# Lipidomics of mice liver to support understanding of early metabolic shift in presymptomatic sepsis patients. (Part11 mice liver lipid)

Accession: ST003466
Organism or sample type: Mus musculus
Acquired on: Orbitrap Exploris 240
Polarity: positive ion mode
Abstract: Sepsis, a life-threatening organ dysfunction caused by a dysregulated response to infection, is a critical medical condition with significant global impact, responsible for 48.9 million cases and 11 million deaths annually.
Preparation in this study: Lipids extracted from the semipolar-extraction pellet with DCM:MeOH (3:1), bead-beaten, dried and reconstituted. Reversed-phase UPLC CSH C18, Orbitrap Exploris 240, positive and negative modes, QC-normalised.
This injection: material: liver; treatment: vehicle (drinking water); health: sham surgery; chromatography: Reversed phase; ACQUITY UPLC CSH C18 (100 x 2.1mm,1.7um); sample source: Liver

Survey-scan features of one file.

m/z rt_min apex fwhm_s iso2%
822.202 9.32 3.1e5 8 -
762.236 9.33 1.1e6 10 -
932.518 9.33 3.6e5 4 -
987.545 9.34 5.5e5 5 -
702.212 9.34 5.4e5 32 -
974.496 9.34 3.1e5 5 -
761.238 9.35 1.3e6 12 -
852.564 9.35 4.2e5 3 -
994.526 9.35 3.2e5 3 -
944.539 9.36 9.7e5 11 -
834.509 9.36 7.1e5 3 -
792.555 9.36 6.2e5 10 -
1224.328 9.36 6.1e5 9 -
726.539 9.36 5.6e5 6 -
832.580 9.36 4.9e5 9 -
703.468 9.36 4.8e5 6 -
763.235 9.38 6.6e5 10 -
807.568 9.38 4.1e5 7 -
834.219 9.39 2.8e6 8 -
760.239 9.39 2.2e6 10 -
916.548 9.39 1.3e6 16 -
837.216 9.39 1.1e6 7 -
847.545 9.39 6.6e5 11 -
913.528 9.39 5.7e5 7 -
700.526 9.39 4.2e5 6 -
771.576 9.40 4.5e6 8 -
1104.171 9.40 3.6e6 10 98
779.559 9.40 3.5e6 8 -
682.542 9.40 2.8e6 8 -
1152.366 9.40 2.8e6 8 -
1185.352 9.40 2.1e6 10 -
1108.168 9.40 1.5e6 10 -
1193.344 9.40 1.2e6 4 -
1152.867 9.40 1.2e6 7 -
1187.355 9.40 9.7e5 8 -
1189.330 9.40 9.3e5 6 -
731.543 9.40 8.6e5 10 -
822.596 9.40 5.1e5 5 -
815.055 9.40 3.9e5 4 -
761.515 9.41 2.6e6 5 -
399.770 9.41 1.3e6 12 -
1209.350 9.41 1.1e6 9 -
227.448 9.41 4.9e5 3 -
1162.860 9.42 1.8e6 8 -
1159.348 9.42 1.8e6 9 -
912.527 9.42 1.3e6 14 -
834.679 9.42 7.3e5 11 -
757.621 9.42 5.7e5 6 -
1228.336 9.42 5.2e5 6 -
853.252 9.42 4.4e5 27 -
783.067 9.43 3.2e6 10 -
203.086 9.43 1.8e6 12 -
1193.844 9.43 1.7e6 6 -
1194.345 9.43 1.2e6 10 -
1201.328 9.43 9.9e5 7 -
1160.853 9.43 9.2e5 8 -
765.598 9.43 8.1e5 7 -
880.534 9.43 7.9e5 11 -
1224.826 9.43 7.7e5 9 -
687.497 9.43 7.0e5 8 -
763.640 9.43 6.2e5 8 -
986.234 9.43 5.7e5 12 -
783.638 9.43 5.5e5 11 -
798.600 9.44 4.2e6 11 17
760.702 9.44 3.2e6 9 -
1151.364 9.44 2.4e6 8 -
1186.855 9.44 1.8e6 9 -
813.551 9.44 1.8e6 11 -
1160.350 9.44 1.8e6 9 97
730.539 9.44 1.3e6 9 -
1163.861 9.44 1.1e6 7 -
867.264 9.44 8.8e5 10 -
842.528 9.44 8.6e5 12 -
773.078 9.44 7.9e5 10 -
801.550 9.44 7.7e5 7 -
445.120 9.44 5.1e5 16 -
902.516 9.44 4.4e5 15 -
503.107 9.44 4.1e5 9 -
850.555 9.45 2.3e6 14 -
760.442 9.45 1.6e6 8 -
833.673 9.45 1.2e6 10 -
683.544 9.45 1.1e6 8 -
840.527 9.45 1.0e6 12 -
1200.843 9.45 1.0e6 9 74
355.070 9.45 7.9e5 8 -
829.558 9.45 6.3e5 14 -
732.545 9.45 6.1e5 7 -
360.363 9.45 6.0e5 77 -
1074.285 9.45 5.9e5 8 87
878.529 9.45 5.3e5 6 -
204.823 9.45 3.1e5 7 -
844.536 9.46 2.9e6 14 20
785.582 9.46 1.5e6 12 -
743.197 9.46 1.3e6 6 -
819.381 9.46 1.2e6 8 -
918.550 9.46 5.8e5 22 -
985.238 9.46 5.7e5 14 -
909.231 9.47 6.7e5 8 -
919.556 9.47 5.6e5 15 -
945.544 9.47 5.0e5 7 -
